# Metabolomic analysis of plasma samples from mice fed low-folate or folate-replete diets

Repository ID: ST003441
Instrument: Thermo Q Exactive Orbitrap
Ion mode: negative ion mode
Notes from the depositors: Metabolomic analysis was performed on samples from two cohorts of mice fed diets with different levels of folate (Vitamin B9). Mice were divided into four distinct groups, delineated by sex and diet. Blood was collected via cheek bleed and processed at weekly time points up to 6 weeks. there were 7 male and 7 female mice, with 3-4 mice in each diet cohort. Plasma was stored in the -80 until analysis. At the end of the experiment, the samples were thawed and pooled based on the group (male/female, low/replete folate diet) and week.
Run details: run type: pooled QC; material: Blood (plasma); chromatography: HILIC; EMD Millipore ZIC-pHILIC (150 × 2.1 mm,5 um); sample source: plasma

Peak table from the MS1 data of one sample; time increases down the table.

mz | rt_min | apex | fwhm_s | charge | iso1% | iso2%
212.024 | 7.80 | 4.4e5 | 13 | 1 | 6 | -
966.689 | 7.80 | 2.0e5 | 26 | - | - | -
360.124 | 7.80 | 1.8e5 | 30 | 1 | 19 | -
869.819 | 7.80 | 1.6e5 | 14 | - | - | -
217.109 | 7.80 | 1.1e5 | 18 | - | - | -
304.982 | 7.80 | 7.5e4 | 13 | - | - | -
966.134 | 7.80 | 6.5e4 | 24 | - | - | -
285.975 | 7.80 | 4.4e4 | 11 | - | - | -
215.093 | 7.84 | 1.1e5 | 40 | - | - | -
242.104 | 7.84 | 4.8e4 | 86 | - | - | -
88.041 | 7.86 | 5.2e4 | 20 | - | - | -
341.173 | 7.88 | 1.5e5 | 10 | - | - | -
326.063 | 7.88 | 4.7e4 | 10 | - | - | -
351.200 | 7.88 | 4.6e4 | 10 | - | - | -
342.136 | 7.88 | 4.3e4 | 63 | - | - | -
217.072 | 7.88 | 3.7e4 | 106 | - | - | -
216.088 | 7.90 | 8.9e4 | 12 | - | - | -
173.046 | 7.90 | 7.3e4 | 145 | - | - | -
363.155 | 7.90 | 5.1e4 | 10 | - | - | -
304.081 | 7.90 | 3.9e4 | 10 | - | - | -
324.073 | 7.92 | 1.7e5 | 18 | - | - | -
159.078 | 7.92 | 1.1e5 | 13 | - | - | -
246.099 | 7.92 | 9.3e4 | 12 | - | - | -
193.072 | 7.92 | 6.0e4 | 14 | - | - | -
246.982 | 7.92 | 3.6e4 | 11 | - | - | -
222.099 | 7.94 | 2.6e5 | 11 | 1 | 10 | -
141.017 | 7.94 | 6.1e4 | 12 | - | - | -
160.098 | 7.94 | 4.5e4 | 11 | - | - | -
135.045 | 7.94 | 3.7e4 | 85 | - | - | -
245.044 | 7.94 | 3.6e4 | 14 | - | - | -
101.025 | 7.96 | 4.0e5 | 14 | 1 | 5 | -
262.130 | 7.96 | 3.9e4 | 8 | - | - | -
216.100 | 7.98 | 1.7e5 | 13 | - | - | -
158.119 | 7.98 | 6.1e4 | 11 | - | - | -
290.069 | 7.98 | 5.4e4 | 11 | - | - | -
327.160 | 7.98 | 4.7e4 | 11 | - | - | -
278.071 | 7.98 | 3.9e4 | 15 | - | - | -
83.014 | 7.98 | 3.9e4 | 34 | - | - | -
225.089 | 8.00 | 5.4e4 | 14 | - | - | -
132.067 | 8.00 | 3.8e4 | 17 | - | - | -
343.116 | 8.02 | 7.9e4 | 11 | - | - | -
167.014 | 8.02 | 6.5e4 | 15 | - | - | -
259.076 | 8.02 | 3.7e4 | 8 | - | - | -
229.049 | 8.04 | 5.6e4 | 13 | - | - | -
283.069 | 8.04 | 5.2e4 | 15 | - | - | -
299.069 | 8.04 | 4.7e4 | 12 | - | - | -
313.069 | 8.06 | 1.8e5 | 13 | 1 | 11 | -
360.012 | 8.06 | 1.5e5 | 15 | - | - | -
242.115 | 8.08 | 2.1e5 | 17 | 1 | 12 | 23
366.110 | 8.08 | 1.2e5 | 11 | - | - | -
438.986 | 8.08 | 1.1e5 | 14 | 1 | 18 | -
148.992 | 8.08 | 4.9e4 | 14 | - | - | -
283.030 | 8.10 | 3.5e5 | 14 | 1 | 6 | -
251.078 | 8.10 | 1.7e5 | 10 | 1 | 10 | -
215.033 | 8.10 | 1.3e5 | 14 | - | - | -
282.034 | 8.10 | 9.2e4 | 14 | - | - | -
215.057 | 8.10 | 7.1e4 | 85 | - | - | -
153.017 | 8.10 | 4.9e4 | 14 | - | - | -
239.104 | 8.10 | 4.0e4 | 15 | - | - | -
195.076 | 8.12 | 9.1e4 | 12 | - | - | -
177.077 | 8.12 | 6.6e4 | 11 | - | - | -
353.158 | 8.12 | 4.2e4 | 10 | - | - | -
301.105 | 8.14 | 1.4e5 | 13 | - | - | -
137.987 | 8.14 | 7.2e4 | 15 | - | - | -
320.080 | 8.14 | 3.6e4 | 8 | - | - | -
164.039 | 8.16 | 4.4e5 | 5 | - | - | -
132.031 | 8.16 | 3.3e5 | 15 | - | - | -
203.093 | 8.16 | 1.8e5 | 11 | - | - | -
114.020 | 8.16 | 7.4e4 | 17 | - | - | -
146.083 | 8.16 | 6.7e4 | 29 | - | - | -
201.125 | 8.16 | 6.2e4 | 13 | - | - | -
322.084 | 8.16 | 4.2e4 | 13 | - | - | -
312.012 | 8.16 | 3.8e4 | 19 | - | - | -
323.080 | 8.18 | 1.6e5 | 14 | 1 | 13 | -
342.121 | 8.18 | 1.0e5 | 12 | - | - | -
276.055 | 8.18 | 8.0e4 | 11 | - | - | -
220.083 | 8.18 | 8.0e4 | 11 | - | - | -
188.940 | 8.18 | 7.3e4 | 23 | - | - | -
347.059 | 8.18 | 6.1e4 | 12 | - | - | -
204.031 | 8.18 | 5.7e4 | 20 | - | - | -
94.984 | 8.18 | 3.5e4 | 28 | - | - | -
175.062 | 8.20 | 2.1e5 | 11 | - | - | -
102.056 | 8.20 | 1.6e5 | 21 | - | - | -
194.940 | 8.20 | 9.0e4 | 28 | - | - | -
344.103 | 8.20 | 7.4e4 | 8 | - | - | -
254.016 | 8.20 | 6.2e4 | 45 | - | - | -
171.078 | 8.20 | 4.5e4 | 14 | - | - | -
140.978 | 8.20 | 4.1e4 | 27 | - | - | -
338.005 | 8.22 | 1.9e5 | 8 | - | - | -
122.968 | 8.22 | 7.3e4 | 38 | - | - | -
327.058 | 8.22 | 7.3e4 | 11 | - | - | -
187.062 | 8.22 | 6.0e4 | 83 | - | - | -
134.973 | 8.22 | 4.9e4 | 33 | - | - | -
320.896 | 8.22 | 4.5e4 | 33 | - | - | -
290.089 | 8.22 | 3.8e4 | 7 | - | - | -
377.143 | 8.22 | 3.6e4 | 32 | - | - | -
228.932 | 8.24 | 5.4e4 | 26 | - | - | -
204.914 | 8.24 | 5.0e4 | 32 | - | - | -
166.035 | 8.24 | 4.9e4 | 6 | - | - | -
870.220 | 8.24 | 4.5e4 | 18 | - | - | -
386.973 | 8.24 | 4.2e4 | 9 | - | - | -
236.078 | 8.24 | 3.7e4 | 7 | - | - | -
221.183 | 8.24 | 3.6e4 | 129 | - | - | -
287.053 | 8.26 | 3.5e5 | 12 | 1 | 12 | -
111.020 | 8.26 | 1.6e5 | 13 | - | - | -
162.961 | 8.26 | 8.4e4 | 30 | - | - | -
90.972 | 8.26 | 7.3e4 | 57 | - | - | -
186.021 | 8.26 | 6.6e4 | 8 | - | - | -
264.920 | 8.26 | 6.0e4 | 7 | - | - | -
100.041 | 8.26 | 3.6e4 | 33 | - | - | -
266.918 | 8.26 | 3.6e4 | 12 | - | - | -
116.072 | 8.28 | 3.2e5 | 29 | - | - | -
807.292 | 8.28 | 1.2e5 | 5 | - | - | -
359.099 | 8.28 | 8.1e4 | 11 | - | - | -
329.125 | 8.30 | 6.7e4 | 72 | - | - | -
287.125 | 8.30 | 5.9e4 | 9 | - | - | -
396.972 | 8.30 | 4.9e4 | 7 | - | - | -
341.148 | 8.30 | 4.7e4 | 18 | - | - | -
305.082 | 8.30 | 3.7e4 | 19 | - | - | -
267.097 | 8.30 | 3.7e4 | 9 | - | - | -
887.923 | 8.32 | 1.1e5 | 25 | - | - | -
255.954 | 8.32 | 7.9e4 | 8 | - | - | -
152.996 | 8.32 | 7.4e4 | 9 | - | - | -
96.985 | 8.32 | 4.3e4 | 159 | - | - | -
214.073 | 8.32 | 4.2e4 | 13 | - | - | -
116.960 | 8.32 | 4.1e4 | 128 | - | - | -
294.968 | 8.32 | 4.0e4 | 7 | - | - | -
363.080 | 8.32 | 3.8e4 | 6 | - | - | -
168.019 | 8.34 | 4.5e5 | 12 | 1 | 7 | 5
173.082 | 8.34 | 3.4e5 | 9 | - | - | -
124.015 | 8.34 | 1.3e5 | 12 | - | - | -
133.015 | 8.34 | 7.7e4 | 13 | - | - | -
204.977 | 8.34 | 5.9e4 | 7 | - | - | -
400.092 | 8.34 | 5.4e4 | 7 | - | - | -
158.127 | 8.34 | 4.9e4 | 30 | - | - | -
413.143 | 8.34 | 4.7e4 | 5 | - | - | -
373.006 | 8.34 | 4.5e4 | 5 | - | - | -
379.014 | 8.34 | 4.5e4 | 6 | - | - | -
207.002 | 8.34 | 3.7e4 | 5 | - | - | -
506.081 | 8.34 | 3.7e4 | 8 | - | - | -
199.062 | 8.34 | 3.6e4 | 78 | - | - | -
357.032 | 8.36 | 4.5e5 | 7 | 1 | 11 | -
195.051 | 8.36 | 2.9e5 | 11 | 1 | 9 | -
78.919 | 8.36 | 2.2e5 | 4 | - | - | -
182.032 | 8.36 | 1.6e5 | 11 | - | - | -
249.783 | 8.36 | 1.4e5 | 7 | - | - | -
338.052 | 8.36 | 1.4e5 | 13 | - | - | -
378.110 | 8.36 | 9.6e4 | 9 | - | - | -
166.965 | 8.36 | 8.4e4 | 8 | - | - | -
251.780 | 8.36 | 8.2e4 | 6 | - | - | -
739.849 | 8.36 | 7.3e4 | 9 | - | - | -
167.080 | 8.36 | 6.1e4 | 5 | - | - | -
247.784 | 8.36 | 4.9e4 | 7 | - | - | -
356.066 | 8.36 | 4.2e4 | 9 | - | - | -
84.009 | 8.36 | 4.0e4 | 92 | - | - | -
231.088 | 8.36 | 4.0e4 | 108 | - | - | -
167.010 | 8.36 | 3.8e4 | 7 | - | - | -
448.932 | 8.36 | 3.8e4 | 7 | - | - | -
207.051 | 8.36 | 3.8e4 | 21 | - | - | -
201.052 | 8.36 | 3.7e4 | 9 | - | - | -
166.014 | 8.38 | 3.3e5 | 12 | - | - | -
167.014 | 8.38 | 2.4e5 | 11 | - | - | -
167.016 | 8.38 | 2.2e5 | 8 | - | - | -
211.002 | 8.38 | 1.7e5 | 9 | - | - | -
332.126 | 8.38 | 1.2e5 | 11 | - | - | -
888.122 | 8.38 | 1.0e5 | 15 | - | - | -
167.012 | 8.38 | 9.8e4 | 14 | - | - | -
807.383 | 8.38 | 8.0e4 | 19 | - | - | -
359.049 | 8.38 | 8.0e4 | 13 | - | - | -
166.994 | 8.38 | 5.3e4 | 27 | - | - | -
260.781 | 8.38 | 4.7e4 | 7 | - | - | -
869.715 | 8.38 | 4.4e4 | 9 | - | - | -
256.785 | 8.38 | 4.1e4 | 7 | - | - | -
363.023 | 8.38 | 3.8e4 | 14 | - | - | -
167.852 | 8.40 | 4.1e5 | 8 | - | - | -
347.048 | 8.40 | 2.0e5 | 8 | - | - | -
171.848 | 8.40 | 1.9e5 | 8 | - | - | -
413.073 | 8.40 | 1.2e5 | 8 | - | - | -
258.783 | 8.40 | 1.1e5 | 7 | - | - | -
103.004 | 8.40 | 1.0e5 | 14 | - | - | -
333.070 | 8.40 | 8.7e4 | 7 | - | - | -
331.054 | 8.40 | 8.4e4 | 7 | - | - | -
346.081 | 8.40 | 8.3e4 | 9 | - | - | -
233.104 | 8.40 | 5.9e4 | 18 | - | - | -
369.030 | 8.40 | 5.7e4 | 7 | - | - | -
345.070 | 8.40 | 4.9e4 | 6 | - | - | -
379.031 | 8.40 | 3.5e4 | 5 | - | - | -
224.763 | 8.42 | 4.6e5 | 8 | - | - | -
181.072 | 8.42 | 4.0e5 | 11 | 1 | 11 | -
303.059 | 8.42 | 4.0e5 | 8 | 1 | 14 | -
220.767 | 8.42 | 2.4e5 | 8 | - | - | -
163.025 | 8.42 | 2.4e5 | 11 | - | - | -
267.748 | 8.42 | 1.9e5 | 8 | - | - | -
807.201 | 8.42 | 1.8e5 | 9 | - | - | -
191.057 | 8.42 | 1.7e5 | 14 | - | - | -
269.746 | 8.42 | 1.3e5 | 7 | - | - | -
888.323 | 8.42 | 1.1e5 | 25 | - | - | -
226.761 | 8.42 | 9.7e4 | 7 | - | - | -
352.657 | 8.42 | 9.3e4 | 8 | 1 | 37 | 60
265.750 | 8.42 | 7.9e4 | 7 | - | - | -
104.072 | 8.42 | 7.8e4 | 13 | - | - | -
739.933 | 8.42 | 7.6e4 | 6 | - | - | -
229.072 | 8.42 | 6.1e4 | 103 | - | - | -
154.018 | 8.42 | 5.7e4 | 8 | - | - | -
353.091 | 8.42 | 5.4e4 | 5 | - | - | -
325.096 | 8.43 | 3.6e5 | 8 | 1 | 10 | -
337.064 | 8.43 | 2.3e5 | 8 | - | - | -
322.084 | 8.43 | 1.9e5 | 12 | - | - | -
368.126 | 8.43 | 1.7e5 | 9 | - | - | -
238.008 | 8.43 | 1.5e5 | 16 | - | - | -
325.041 | 8.43 | 1.4e5 | 7 | - | - | -
986.691 | 8.43 | 7.4e4 | 9 | - | - | -
308.707 | 8.43 | 7.2e4 | 13 | - | - | -
268.930 | 8.43 | 6.7e4 | 6 | - | - | -
299.013 | 8.43 | 4.9e4 | 7 | - | - | -
309.064 | 8.43 | 4.6e4 | 7 | - | - | -
351.658 | 8.43 | 4.3e4 | 7 | - | - | -
305.710 | 8.43 | 4.2e4 | 9 | - | - | -
548.152 | 8.43 | 4.1e4 | 6 | - | - | -
216.998 | 8.43 | 3.8e4 | 5 | - | - | -
310.706 | 8.43 | 3.8e4 | 9 | - | - | -
125.900 | 8.45 | 4.2e5 | 90 | - | - | -
246.948 | 8.45 | 2.5e5 | 13 | - | - | -
334.993 | 8.45 | 2.3e5 | 11 | - | - | -
97.004 | 8.45 | 1.8e5 | 12 | - | - | -
127.898 | 8.45 | 1.7e5 | 91 | - | - | -
182.811 | 8.45 | 1.4e5 | 11 | - | - | -
888.022 | 8.45 | 1.4e5 | 14 | - | - | -
315.057 | 8.45 | 1.3e5 | 6 | - | - | -
179.019 | 8.45 | 1.2e5 | 8 | - | - | -
315.985 | 8.45 | 1.1e5 | 13 | - | - | -
293.049 | 8.45 | 1.0e5 | 5 | - | - | -
887.722 | 8.45 | 9.5e4 | 15 | 2 | 72 | -
324.099 | 8.45 | 8.9e4 | 8 | - | - | -
807.565 | 8.45 | 8.2e4 | 14 | - | - | -
394.959 | 8.45 | 7.9e4 | 12 | - | - | -
739.682 | 8.45 | 7.1e4 | 11 | - | - | -
333.996 | 8.45 | 7.0e4 | 12 | - | - | -
157.012 | 8.45 | 6.9e4 | 6 | - | - | -
260.943 | 8.45 | 6.8e4 | 6 | - | - | -
308.996 | 8.45 | 6.4e4 | 9 | - | - | -
258.945 | 8.45 | 6.3e4 | 7 | - | - | -
260.998 | 8.45 | 6.1e4 | 11 | - | - | -
986.468 | 8.45 | 6.0e4 | 7 | - | - | -
386.973 | 8.45 | 5.1e4 | 7 | - | - | -
270.928 | 8.45 | 4.2e4 | 8 | - | - | -
293.069 | 8.45 | 3.8e4 | 6 | - | - | -
278.057 | 8.47 | 3.9e5 | 7 | - | - | -
316.982 | 8.47 | 3.7e5 | 13 | 1 | 11 | -
258.733 | 8.47 | 2.9e5 | 8 | - | - | -
248.946 | 8.47 | 2.9e5 | 12 | - | - | -
262.729 | 8.47 | 2.1e5 | 8 | - | - | -
259.732 | 8.47 | 1.8e5 | 6 | - | - | -
257.734 | 8.47 | 1.6e5 | 6 | - | - | -
142.918 | 8.47 | 1.5e5 | 11 | - | - | -
304.681 | 8.47 | 1.3e5 | 7 | - | - | -
217.780 | 8.47 | 8.7e4 | 7 | - | - | -
306.679 | 8.47 | 8.4e4 | 8 | - | - | -
264.727 | 8.47 | 8.0e4 | 7 | - | - | -
302.683 | 8.47 | 7.2e4 | 7 | - | - | -
261.730 | 8.47 | 6.7e4 | 6 | - | - | -
262.996 | 8.47 | 6.6e4 | 12 | - | - | -
224.980 | 8.47 | 5.2e4 | 7 | - | - | -
308.677 | 8.47 | 4.2e4 | 5 | - | - | -
261.150 | 8.47 | 4.2e4 | 82 | - | - | -
213.785 | 8.49 | 4.2e5 | 7 | - | - | -
260.731 | 8.49 | 3.3e5 | 8 | - | - | -
215.782 | 8.49 | 2.6e5 | 8 | - | - | -
211.787 | 8.49 | 2.0e5 | 7 | - | - | -
214.996 | 8.49 | 1.7e5 | 8 | - | - | -
140.920 | 8.49 | 1.5e5 | 11 | - | - | -
256.736 | 8.49 | 1.2e5 | 7 | - | - | -
257.820 | 8.49 | 9.6e4 | 5 | - | - | -
807.019 | 8.49 | 8.5e4 | 16 | - | - | -
216.993 | 8.49 | 7.3e4 | 6 | - | - | -
238.937 | 8.49 | 7.3e4 | 7 | - | - | -
236.938 | 8.49 | 7.0e4 | 6 | - | - | -
807.474 | 8.49 | 6.5e4 | 18 | - | - | -
350.657 | 8.49 | 6.2e4 | 9 | - | - | -
426.087 | 8.49 | 5.7e4 | 5 | - | - | -
349.005 | 8.49 | 5.5e4 | 7 | - | - | -
337.005 | 8.49 | 4.8e4 | 6 | - | - | -
348.658 | 8.49 | 4.2e4 | 9 | - | - | -
346.119 | 8.49 | 4.0e4 | 6 | - | - | -
212.786 | 8.51 | 3.1e5 | 11 | - | - | -
195.811 | 8.51 | 3.0e5 | 12 | - | - | -
218.779 | 8.51 | 2.9e5 | 8 | - | - | -
199.805 | 8.51 | 2.0e5 | 12 | - | - | -
344.147 | 8.51 | 1.9e5 | 9 | - | - | -
346.163 | 8.51 | 1.8e5 | 29 | - | - | -
173.829 | 8.51 | 1.7e5 | 11 | - | - | -
238.961 | 8.51 | 1.6e5 | 11 | - | - | -
807.110 | 8.51 | 1.3e5 | 22 | - | - | -
192.989 | 8.51 | 1.2e5 | 7 | - | - | -
216.955 | 8.51 | 9.4e4 | 8 | - | - | -
220.776 | 8.51 | 9.3e4 | 8 | - | - | -
306.708 | 8.51 | 6.6e4 | 11 | - | - | -
292.005 | 8.51 | 6.6e4 | 13 | - | - | -
304.709 | 8.51 | 5.2e4 | 11 | - | - | -
339.003 | 8.51 | 5.1e4 | 7 | - | - | -
271.950 | 8.51 | 4.9e4 | 12 | - | - | -
314.849 | 8.51 | 4.0e4 | 6 | - | - | -
197.808 | 8.53 | 3.9e5 | 13 | - | - | -
330.862 | 8.53 | 3.5e5 | 11 | 1 | 16 | 104
236.963 | 8.53 | 1.7e5 | 11 | - | - | -
290.007 | 8.53 | 7.6e4 | 13 | - | - | -
246.099 | 8.53 | 7.3e4 | 8 | - | - | -
694.093 | 8.53 | 5.3e4 | 9 | - | - | -
145.015 | 8.53 | 5.1e4 | 19 | - | - | -
224.013 | 8.53 | 4.8e4 | 7 | - | - | -
154.869 | 8.53 | 4.7e4 | 16 | - | - | -
189.041 | 8.53 | 4.7e4 | 18 | - | - | -
204.031 | 8.53 | 4.5e4 | 9 | - | - | -
173.010 | 8.55 | 3.8e5 | 11 | - | - | -
142.999 | 8.55 | 3.4e5 | 6 | - | - | -
99.009 | 8.55 | 2.6e5 | 14 | - | - | -
239.116 | 8.55 | 2.1e5 | 13 | - | - | -
228.088 | 8.55 | 1.8e5 | 8 | - | - | -
232.083 | 8.55 | 1.4e5 | 9 | - | - | -
180.827 | 8.55 | 1.0e5 | 8 | - | - | -
265.922 | 8.55 | 8.7e4 | 7 | - | - | -
184.823 | 8.55 | 7.9e4 | 8 | - | - | -
253.884 | 8.55 | 7.5e4 | 8 | - | - | -
152.872 | 8.55 | 7.3e4 | 12 | - | - | -
255.882 | 8.55 | 6.9e4 | 11 | - | - | -
112.988 | 8.55 | 6.6e4 | 9 | - | - | -
290.991 | 8.55 | 5.9e4 | 11 | - | - | -
288.993 | 8.55 | 5.4e4 | 11 | - | - | -
195.011 | 8.55 | 5.3e4 | 9 | - | - | -
696.091 | 8.55 | 4.6e4 | 6 | - | - | -
194.997 | 8.55 | 4.1e4 | 11 | - | - | -
146.083 | 8.55 | 4.0e4 | 8 | - | - | -
262.759 | 8.55 | 3.6e4 | 8 | - | - | -
138.876 | 8.57 | 3.1e5 | 12 | - | - | -
136.878 | 8.57 | 3.1e5 | 12 | - | - | -
138.860 | 8.57 | 2.2e5 | 38 | - | - | -
114.031 | 8.57 | 1.8e5 | 16 | - | - | -
182.825 | 8.57 | 1.7e5 | 9 | - | - | -
201.077 | 8.57 | 1.6e5 | 11 | - | - | -
208.986 | 8.57 | 1.4e5 | 11 | - | - | -
111.009 | 8.57 | 1.3e5 | 13 | - | - | -
193.014 | 8.57 | 1.3e5 | 12 | - | - | -
203.093 | 8.57 | 1.3e5 | 8 | - | - | -
140.873 | 8.57 | 1.2e5 | 12 | - | - | -
301.105 | 8.57 | 1.0e5 | 9 | - | - | -
226.013 | 8.57 | 9.6e4 | 12 | - | - | -
376.867 | 8.57 | 8.6e4 | 8 | - | - | -
285.046 | 8.57 | 7.2e4 | 11 | - | - | -
273.109 | 8.57 | 5.9e4 | 9 | - | - | -
358.857 | 8.57 | 5.5e4 | 6 | - | - | -
205.160 | 8.57 | 5.2e4 | 163 | - | - | -
196.834 | 8.57 | 4.9e4 | 6 | - | - | -
201.803 | 8.57 | 4.2e4 | 9 | - | - | -
356.859 | 8.57 | 4.0e4 | 7 | - | - | -
125.036 | 8.57 | 3.9e4 | 14 | - | - | -
256.880 | 8.57 | 3.9e4 | 8 | - | - | -
293.055 | 8.57 | 3.8e4 | 6 | - | - | -
311.126 | 8.59 | 2.7e5 | 11 | - | - | -
217.049 | 8.59 | 1.7e5 | 12 | - | - | -
329.923 | 8.59 | 1.7e5 | 8 | - | - | -
262.094 | 8.59 | 1.6e5 | 7 | - | - | -
177.041 | 8.59 | 1.2e5 | 21 | - | - | -
374.869 | 8.59 | 5.7e4 | 8 | - | - | -
359.158 | 8.59 | 5.6e4 | 9 | - | - | -
417.181 | 8.59 | 5.5e4 | 11 | - | - | -
329.153 | 8.59 | 5.1e4 | 7 | - | - | -
72.241 | 8.59 | 3.8e4 | 14 | - | - | -
175.829 | 8.59 | 3.7e4 | 7 | - | - | -
258.921 | 8.61 | 4.4e5 | 11 | - | - | -
209.935 | 8.61 | 3.1e5 | 9 | 1 | 12 | 36
276.932 | 8.61 | 2.0e5 | 11 | - | - | -
268.902 | 8.61 | 1.8e5 | 8 | - | - | -
842.307 | 8.61 | 1.1e5 | 13 | 1 | 45 | -
270.899 | 8.61 | 8.1e4 | 9 | - | - | -
219.046 | 8.61 | 6.4e4 | 13 | - | - | -
294.994 | 8.61 | 3.7e4 | 13 | - | - | -
288.909 | 8.63 | 4.7e5 | 13 | - | - | -
336.899 | 8.63 | 2.7e5 | 8 | 1 | 28 | -
311.913 | 8.63 | 1.6e5 | 9 | - | - | -
304.017 | 8.63 | 1.3e5 | 17 | - | - | -
259.921 | 8.63 | 9.1e4 | 9 | - | - | -
270.798 | 8.63 | 8.7e4 | 15 | - | - | -
289.909 | 8.63 | 8.6e4 | 12 | - | - | -
987.138 | 8.63 | 8.2e4 | 8 | - | - | -
335.903 | 8.63 | 8.0e4 | 8 | - | - | -
212.929 | 8.63 | 7.9e4 | 9 | - | - | -
361.975 | 8.63 | 6.9e4 | 16 | - | - | -
266.804 | 8.63 | 6.8e4 | 13 | - | - | -
648.147 | 8.63 | 6.0e4 | 9 | - | - | -
739.766 | 8.63 | 5.6e4 | 15 | - | - | -
238.022 | 8.63 | 5.4e4 | 9 | - | - | -
218.807 | 8.63 | 4.6e4 | 6 | - | - | -
247.041 | 8.63 | 4.5e4 | 11 | - | - | -
376.137 | 8.63 | 4.3e4 | 6 | - | - | -
198.955 | 8.65 | 2.6e5 | 11 | - | - | -
364.955 | 8.65 | 2.0e5 | 6 | - | - | -
233.925 | 8.65 | 1.9e5 | 13 | - | - | -
396.985 | 8.65 | 1.3e5 | 9 | - | - | -
268.801 | 8.65 | 1.3e5 | 16 | - | - | -
257.925 | 8.65 | 1.2e5 | 11 | - | - | -
